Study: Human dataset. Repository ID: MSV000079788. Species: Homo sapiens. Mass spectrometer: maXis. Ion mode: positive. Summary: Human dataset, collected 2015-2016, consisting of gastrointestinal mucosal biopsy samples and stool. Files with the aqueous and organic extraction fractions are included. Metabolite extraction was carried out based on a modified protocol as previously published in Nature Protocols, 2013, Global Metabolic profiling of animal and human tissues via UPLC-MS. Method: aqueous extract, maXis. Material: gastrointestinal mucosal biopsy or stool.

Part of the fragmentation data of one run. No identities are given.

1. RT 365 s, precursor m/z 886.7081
227.1735 100
326.2411 58
136.0755 45
129.1014 37
199.1796 37
228.1744 29
213.0849 28
226.1543 25
235.1419 25
226.1194 20
200.1400 19
240.1043 18
362.2056 18
578.3113 18
444.2930 18
244.0988 17
750.3519 17
200.1878 16
186.1171 16
254.1205 16
110.0724 16
357.1677 16
171.1527 15
425.3114 15
199.1432 15
284.1295 15
436.2558 15
453.2146 15

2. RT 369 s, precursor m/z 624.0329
622.0290 100
540.0046 11
477.9889 5
475.9928 4
558.0159 3
393.9699 3
455.9855 3
624.0348 2
415.9718 2
413.9764 2

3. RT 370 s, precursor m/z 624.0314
622.0289 100
540.0045 12
477.9874 5
558.0143 5
393.9678 4
475.9920 3
455.9846 3
624.0329 2
413.9761 2
331.9521 2

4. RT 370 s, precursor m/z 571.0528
217.1357 100
172.1164 86
110.0709 74
231.0954 48
266.1607 43
203.1026 42
157.1315 35
240.1320 34
447.2320 31
310.1781 30
301.1266 26
326.1650 26
152.1052 24
185.0886 24
104.0552 24
215.1369 23
280.1399 23
198.1300 22
329.1803 22
429.2124 22
311.1730 22
243.1309 21
248.1500 21
382.2439 21
342.2078 21
293.1516 20
136.0755 20
197.1240 20

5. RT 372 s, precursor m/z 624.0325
622.0292 100
540.0049 11
477.9880 5
558.0149 4
393.9698 3
475.9923 3
624.0306 3
455.9868 2

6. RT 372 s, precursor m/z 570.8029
217.1366 100
172.1136 61
231.0971 61
110.0693 56
266.1603 52
344.1811 49
129.1032 47
240.1316 44
104.0532 36
173.1263 33
301.1284 32
273.1298 30
229.1150 29
167.0775 24
447.2301 23
203.1051 22
218.1413 22
311.1775 20
280.1333 20
197.1264 20
310.1726 19
258.1442 19
267.1737 19
153.0987 19
293.1504 18
326.1680 18
185.0917 17
487.2270 16

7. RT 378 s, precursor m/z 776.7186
120.0796 100
129.1012 75
258.1074 44
110.0697 40
240.0979 33
159.0869 33
145.0573 32
136.0737 31
660.8579 30
183.1465 29
216.1351 28
284.1242 26
155.0783 23
244.0929 23
441.8034 23
187.0877 22
101.0693 21
252.1748 21
633.8774 21
216.0965 21
127.1549 21
171.1056 21
243.1342 21
539.3127 20
326.1574 20
234.1262 20
112.0833 20
285.1269 20

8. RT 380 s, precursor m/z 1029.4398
120.0802 100
229.0992 46
376.1674 45
217.0820 30
201.1052 30
341.1445 28
489.2494 27
159.0902 24
205.0955 23
270.1067 23
189.0873 19
129.1020 19
153.1008 18
230.1093 17
454.2321 16
400.1449 16
110.0711 16
389.1790 15
377.1686 14
272.1056 13
173.0722 13
213.0844 13
201.0684 13
763.9050 12
588.3162 12
262.1163 12
191.1169 12
898.4554 12

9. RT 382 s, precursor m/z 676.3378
245.0947 100
188.0695 81
104.0523 75
344.1623 45
364.1500 39
205.0968 37
129.1022 32
217.0827 29
159.0908 27
532.2845 25
242.1852 21
203.1202 20
542.2241 17
345.1639 14
276.1335 14
431.1942 14
413.1846 13
246.0985 13
146.0590 12
300.1378 11
316.1645 11
257.1585 11
120.0813 10
328.1964 10
189.0800 10
477.2314 10
560.2333 9
231.1158 9

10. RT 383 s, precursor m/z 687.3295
205.0971 100
245.0953 96
188.0693 95
104.0523 92
687.3314 84
129.1004 63
203.1223 63
602.0192 49
344.1631 44
159.0912 43
120.0800 41
276.1339 36
146.0609 35
554.2639 34
206.0980 31
316.1681 30
212.1351 27
540.7559 27
246.0977 26
582.2285 26
667.3535 25
532.2852 25
540.0101 25
242.1865 23
182.0992 23
189.0749 23
585.2883 23
549.7620 22

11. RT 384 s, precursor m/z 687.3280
245.0940 100
104.0522 90
205.0943 48
188.0687 42
344.1620 33
120.0795 33
203.1195 31
687.3238 28
217.0819 23
129.1015 22
242.1870 21
159.0903 18
413.1807 17
276.1308 16
426.1708 15
571.0430 15
101.0673 14
205.1221 14
226.1221 14
602.0197 14
183.1504 14
540.0077 13
155.0801 13
364.1495 13
560.2392 13
257.1641 13
541.2762 13
105.0559 12

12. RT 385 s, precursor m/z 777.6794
120.0795 100
129.1013 52
110.0713 30
240.1318 25
231.1725 23
121.0833 21
185.0555 20
141.1008 19
456.2760 18
622.0190 18
209.1015 17
213.0865 17
393.2226 17
300.1131 16
356.2253 16
215.1412 15
192.0747 15
185.1245 14
186.1171 14
260.1012 14
594.3364 14
136.0746 14
410.1966 14
199.1049 14
165.0998 13
169.0962 13
450.2243 13
270.1495 13

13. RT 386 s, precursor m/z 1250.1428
350.1690 100
169.0967 29
141.1016 23
351.1668 15
421.2067 14
811.4042 13
142.1056 11
256.1279 10
136.0724 10
352.1708 9
810.4476 9
691.8474 9
1129.4995 9
311.1649 9
1134.9238 9
339.1955 9
344.2066 8
823.9146 8
1099.0376 8
1207.7972 8
263.1166 8
567.7181 8
576.2927 8
261.1697 8
352.2446 8
366.1485 8
546.3310 8
261.1139 8

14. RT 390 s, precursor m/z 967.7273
129.1017 100
187.1057 55
120.0799 49
244.0894 36
215.1003 35
231.1692 32
233.1658 30
228.1695 29
216.0984 29
326.1358 28
347.1006 28
356.2285 24
334.0652 24
243.1318 24
262.1596 23
201.1241 22
235.1049 22
183.1105 22
261.1583 22
330.1316 22
314.1747 21
215.1395 21
101.0686 20
231.0601 20
514.3086 19
344.1429 18
217.0854 18
173.1279 18

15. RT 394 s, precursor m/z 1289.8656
129.1019 100
243.1339 55
120.0807 52
215.1014 46
187.1077 45
228.1693 43
398.2357 41
261.1581 38
244.0914 37
356.2295 30
231.1674 28
469.3145 24
233.1638 24
201.1243 23
357.1754 22
390.2017 21
457.2235 21
604.2906 20
285.1512 19
215.1390 19
202.0801 18
445.1508 17
598.3555 16
233.0601 16
219.0434 15
685.3981 15
199.1420 14
216.1000 14

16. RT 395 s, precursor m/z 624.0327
622.0292 100
540.0046 11
558.0148 5
477.9890 5
475.9921 3
393.9696 3
455.9876 2
624.0330 2

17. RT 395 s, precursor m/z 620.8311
540.0051 100
477.9877 42
558.0159 34
475.9926 22
393.9702 21
413.9774 17
455.9864 14
541.0070 14
331.9533 14
415.9712 13
351.9581 9
290.9262 8
457.9824 8
289.9430 7
311.9470 7
395.9653 6
353.9538 6
333.9471 6
373.9634 6
329.9568 6
269.9371 5
559.0160 5
291.9374 4
478.9830 4
292.9224 4
287.9464 4
274.9319 4
411.9821 4

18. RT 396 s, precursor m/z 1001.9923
129.1019 100
136.0743 37
217.1379 23
258.1077 23
240.1322 22
197.1282 19
104.0547 18
217.0826 18
628.7867 17
243.1481 16
215.1326 15
199.0708 14
263.1368 14
120.0799 14
398.2278 14
185.1233 14
726.4376 14
169.1311 13
159.0919 13
174.0572 13
330.1623 13
464.2866 13
510.3333 12
143.1167 12
328.1896 12
730.3340 12
289.0823 12
314.1544 12

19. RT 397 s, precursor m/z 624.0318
622.0295 100
540.0060 12
477.9890 5
558.0158 4
475.9927 3
393.9706 3
455.9868 3

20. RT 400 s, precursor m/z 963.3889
129.1015 100
110.0718 34
243.1346 26
102.0559 23
155.0820 18
136.0733 18
226.1152 18
120.0791 17
173.1311 16
201.1238 16
159.0911 15
213.0863 15
183.1136 15
138.0599 13
229.1140 13
225.1004 13
244.1326 12
130.1041 12
143.0815 12
373.1891 12
226.1546 12
201.0860 12
825.4518 11
240.1332 11
330.1305 11
187.0748 10
659.3368 10
235.1408 10

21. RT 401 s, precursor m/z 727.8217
129.1015 100
110.0712 25
201.0869 12
240.1330 12
241.0793 12
120.0797 12
215.1380 12
201.1251 11
146.0628 11
173.0929 11
130.1066 10
259.0934 10
173.1288 10
226.1180 9
195.1130 8
102.0552 8
104.0517 8
195.0769 7
243.1335 7
231.0976 7
143.0811 6
185.0540 6
209.0977 6
199.1807 6
213.0852 6
136.0749 6
242.1512 6
187.0687 6

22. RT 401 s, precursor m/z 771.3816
129.1020 100
102.0553 25
104.0518 17
173.1270 17
226.1160 16
136.0741 16
110.0695 15
240.1305 14
215.1396 14
201.1222 12
173.0928 12
201.0863 12
129.0650 11
243.1314 11
244.0922 10
120.0787 10
184.1053 10
373.1820 10
227.1021 9
222.1221 9
241.0800 9
606.3200 9
142.0850 9
177.1055 8
212.1055 8
195.1127 8
226.0843 8
592.3223 8

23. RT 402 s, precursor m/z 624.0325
622.0294 100
540.0052 13
477.9884 5
558.0155 5
393.9698 3
475.9924 3
415.9705 2
624.0317 2
455.9858 2

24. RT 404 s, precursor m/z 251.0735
149.0225 100
195.0103 25
121.0289 22
139.0168 21
150.0253 21
225.0437 20
177.0024 18
130.0125 18
178.9767 17
179.9964 16
238.9659 15
177.0517 14
166.9762 13
163.0047 13
202.9974 12
220.9494 11
131.0009 11
186.0024 11
204.0189 10
112.0006 10
150.9809 10
102.9971 9
148.9691 9
193.9904 9
195.9956 9
151.0211 9
249.0927 9
87.9633 9

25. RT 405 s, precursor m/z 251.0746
149.0235 100
177.0050 24
121.0285 22
150.0272 22
130.0117 21
150.9846 20
133.9729 17
204.0125 16
165.9997 16
115.9590 15
132.0061 15
52.0745 14
207.0341 14
162.9539 14
139.0145 13
159.0220 13
166.9998 13
189.0237 13
102.9938 13
168.9534 13
93.9859 12
133.0107 12
156.9907 12
167.9962 12
139.0379 11
130.0312 11
193.9931 11
196.0624 11

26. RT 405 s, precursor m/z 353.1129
195.0111 100
223.0439 42
167.9954 36
149.0230 35
186.0067 34
204.0167 31
130.0079 22
176.9996 20
256.9273 18
158.0359 16
132.1026 15
209.0279 13
139.0112 12
150.0266 11
214.0359 11
200.0262 11
177.0518 11
240.9994 9
315.0258 9
225.0457 9
129.9383 9
172.0085 8
181.0114 8
195.0728 8
251.0194 8
188.0057 8
133.0221 7
148.9157 7

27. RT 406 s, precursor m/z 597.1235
299.0586 100
281.0477 60
393.0479 23
317.0678 22
269.0305 15
282.0518 14
251.0205 13
517.2837 12
233.0112 11
299.1398 6
225.0473 6
579.8890 6
422.7201 5
314.0175 5
328.2184 5
189.0246 5
200.1021 5
115.9933 5
246.1025 5
454.8425 5
177.0553 5
422.1073 5
207.0337 5
268.9753 5
300.0626 5
388.0999 5
310.2073 4
403.1671 4

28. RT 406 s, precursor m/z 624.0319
622.0294 100
540.0057 12
477.9890 5
558.0148 4
475.9925 4
393.9688 3
455.9862 3
624.0319 2
415.9720 2
413.9760 2

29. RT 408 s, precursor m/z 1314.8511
136.0744 100
120.0804 96
129.1016 81
656.6037 47
110.0708 45
201.1233 40
226.1165 39
657.3356 37
257.1284 32
189.1216 31
191.1167 31
249.1605 31
1255.8362 31
245.0807 30
187.1426 30
284.1282 29
684.8687 29
912.8087 28
1272.6077 28
405.2226 27
632.3225 27
242.1438 27
588.6188 27
709.0398 26
926.7955 26
185.0882 26
233.1614 26
973.8618 26

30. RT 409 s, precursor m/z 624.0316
622.0295 100
540.0060 12
477.9890 5
475.9933 4
558.0154 4
393.9700 4
455.9861 3
415.9706 2
413.9764 2

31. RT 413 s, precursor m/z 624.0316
622.0291 100
540.0052 12
477.9883 5
558.0146 4
393.9689 3
455.9860 3
475.9926 3
624.0316 3
413.9760 2

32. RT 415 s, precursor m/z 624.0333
622.0293 100
540.0057 13
558.0132 5
477.9887 4
393.9693 4
475.9919 3
455.9859 2
624.0334 2
331.9524 2

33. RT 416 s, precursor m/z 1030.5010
159.0910 100
344.1634 59
475.2869 58
245.0936 52
120.0798 49
347.2275 37
129.1029 31
542.2281 30
707.3040 29
994.5157 28
233.1648 27
147.1131 27
246.1796 26
130.0633 25
458.2582 21
574.3517 21
653.3271 21
104.0528 21
244.0926 20
476.2874 20
741.3604 19
130.0857 19
217.0812 19
560.2409 18
413.1823 18
667.3318 18
740.8642 18
737.4167 17

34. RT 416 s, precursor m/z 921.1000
147.0754 100
159.0908 40
245.0962 35
246.1426 33
130.0487 33
344.1632 30
136.0773 23
120.0809 22
258.1086 19
129.1015 15
104.0521 15
369.1346 13
217.1351 13
110.0697 12
413.1880 12
199.1808 12
244.0914 11
216.0962 10
820.3901 10
241.0808 9
240.1369 9
229.1171 9
166.0848 9
183.1110 9
502.1866 9
667.8331 9
234.1237 8
542.2267 8

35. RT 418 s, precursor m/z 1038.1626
245.0928 100
344.1635 86
475.2816 48
1038.1664 44
104.0526 42
120.0809 42
159.0911 34
147.1129 32
316.1627 31
246.1004 30
136.0749 28
203.1226 28
129.0993 27
347.2281 24
364.1467 23
574.3506 23
217.0980 20
458.2567 19
817.4579 19
431.1941 19
242.1883 19
413.1896 18
317.1724 18
213.0842 18
244.0904 18
860.4398 17
818.3902 17
130.0853 16

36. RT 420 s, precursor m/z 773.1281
120.0802 100
129.1018 93
110.0703 60
136.0736 46
244.0921 37
159.0871 33
488.2648 33
104.0547 32
141.0657 30
283.1359 30
265.1217 27
357.1750 27
217.1341 26
215.1373 24
404.1797 24
200.1371 24
203.1277 24
342.1437 24
471.2197 24
245.0917 24
233.1629 23
553.2897 23
575.3553 23
201.1183 22
301.1533 22
277.1275 22
431.1919 22
110.0868 22

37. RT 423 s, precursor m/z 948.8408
129.1019 100
159.0894 100
120.0804 88
136.0742 82
213.0875 60
186.0848 56
808.9182 44
231.1009 40
275.1708 37
865.4670 36
130.0652 36
201.1205 36
272.1600 35
200.1361 34
215.1371 34
242.1489 33
329.1811 33
741.3920 33
371.1935 33
187.0688 32
227.1022 31
226.1498 31
171.1491 30
427.1773 30
467.2607 29
893.9911 29
240.1023 29
673.6090 29

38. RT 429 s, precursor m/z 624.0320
622.0285 100
540.0041 12
477.9877 4
558.0137 4
393.9695 3
455.9864 3
475.9928 2

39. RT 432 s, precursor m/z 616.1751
616.1752 100
557.1640 42
558.1624 26
559.1639 8
555.1701 7
556.1652 6
379.0292 5
498.1444 5
245.0664 5
475.9995 4
614.1844 4
499.1509 4
557.2413 4
325.2289 4
165.1485 4
319.1953 4
155.1183 4
110.0659 4
362.8211 4
592.1832 4
499.2486 4
598.1625 4
264.0492 3
400.4136 3
579.6877 3
230.8905 3
231.0718 3
338.1926 3

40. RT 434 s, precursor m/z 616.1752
616.1747 100
557.1617 50
558.1651 12
614.1819 7
498.1483 4
559.1674 3
555.1664 3
544.1458 1
499.1570 1
543.1485 1
556.1671 1
602.1442 1

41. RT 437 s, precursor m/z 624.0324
622.0295 100
540.0054 12
558.0154 4
477.9890 4
393.9693 3
475.9936 3
455.9867 2
351.9586 2
413.9764 2
624.0300 2

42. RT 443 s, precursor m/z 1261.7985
326.1705 100
794.4058 72
314.1162 70
454.2289 58
741.3218 52
525.2642 49
907.4869 48
1020.5677 45
120.0798 42
136.0754 40
1091.6077 39
315.1294 39
795.4041 37
908.4836 36
631.3400 34
183.1478 34
204.1323 33
388.2535 32
317.2177 30
742.3236 28
284.1953 27
313.1864 26
1092.6046 26
242.1483 26
343.1954 25
286.1219 24
211.1442 24
429.1785 24

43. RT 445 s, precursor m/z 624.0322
622.0290 100
540.0048 12
477.9889 5
558.0157 5
475.9924 3
393.9692 3
455.9855 3
413.9752 3
415.9710 2
624.0328 2
331.9528 2

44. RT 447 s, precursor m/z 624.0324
622.0291 100
540.0051 12
477.9882 5
558.0152 4
475.9920 3
393.9699 3
455.9857 3
624.0333 3
413.9748 2

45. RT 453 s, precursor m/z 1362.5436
484.2489 100
415.1630 63
302.0804 56
433.1747 44
644.2811 34
320.0895 32
562.2161 27
272.1701 22
284.0707 21
761.3124 20
485.2510 18
772.3358 17
587.2609 13
434.1733 13
120.0802 13
690.2726 11
243.1330 11
258.1081 11
919.4033 10
416.1646 10
261.1574 10
405.1755 9
321.0925 9
645.2826 9
303.0817 9
274.0858 8
185.1274 8
233.0572 8

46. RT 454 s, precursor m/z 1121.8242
315.1280 100
120.0790 99
326.1686 87
314.1147 84
907.4847 75
136.0756 71
183.1494 53
244.0916 50
525.2646 48
217.0636 48
794.4034 47
631.3431 47
129.1007 45
249.1221 43
211.1452 40
242.1486 39
204.1332 37
795.4095 35
429.1761 34
171.1111 33
317.2184 33
284.1963 33
454.2335 32
426.2657 31
137.0769 31
320.0919 28
261.1572 27
230.1184 27

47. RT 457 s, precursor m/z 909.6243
120.0801 100
136.0736 67
173.1272 57
415.1611 55
644.2814 54
185.1630 44
320.0918 41
484.2487 41
185.1298 40
284.0697 40
129.0658 39
240.0945 38
110.0723 38
311.1340 35
405.1775 34
302.0807 33
772.3436 32
129.1022 30
213.1607 30
171.1124 27
645.2925 26
258.1078 25
159.0900 25
235.1055 25
121.0847 24
101.0689 24
215.1416 23
329.1430 23

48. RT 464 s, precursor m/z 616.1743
616.1733 100
557.1636 52
558.1620 21
614.1816 9
555.1503 8
254.7620 7
347.8341 6
559.1489 5
320.1906 5
183.1209 5
280.0736 5
434.9326 5
361.7504 5
208.8993 5
300.9610 5
428.2552 5
347.0783 5
354.4269 5
543.1505 5
287.9525 5
358.1602 4
498.1473 4
557.2293 4
185.0114 4
313.1585 4
491.0482 4
303.9547 4
578.9940 4

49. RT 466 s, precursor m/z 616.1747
616.1776 100
557.1631 48
558.1760 11
437.1930 9
499.1572 7
545.1658 7
495.7948 6
209.0889 6
240.1393 6
226.1818 6
527.7450 6
362.9991 5
466.1201 5
402.1179 5
433.7768 5
558.0989 5
174.1236 5
420.1043 5
421.9969 5
198.1274 5
309.9447 5
443.3008 5
539.0428 5
159.0094 5
283.1773 5
397.8284 5
410.8181 5
544.1592 5

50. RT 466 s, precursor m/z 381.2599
381.2596 100
296.1936 27
171.0625 21
185.0019 19
90.0505 15
350.9701 14
133.0175 14
168.8655 13
341.3289 13
295.2502 13
198.1777 12
137.9618 12
333.9546 12
106.0676 11
247.9362 11
276.0365 11
300.8851 11
205.1099 11
271.9237 11
363.7456 11
133.9637 11
151.9435 11
245.0993 11
251.1548 11
270.0782 11
361.1949 11
160.9907 11
299.1258 11

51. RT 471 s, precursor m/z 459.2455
459.2439 100
210.9008 20
198.1823 18
199.1387 18
324.3248 18
119.0836 13
131.9787 13
135.0802 13
181.0596 12
201.2058 12
305.8881 12
267.1884 12
108.0462 12
228.2252 12
324.9243 11
120.0856 11
168.8552 11
221.9567 11
306.0272 11
313.2007 11
319.8136 11
156.9831 10
123.9013 10
218.9492 10
282.0197 10
123.1214 10
221.1531 10
233.0036 10
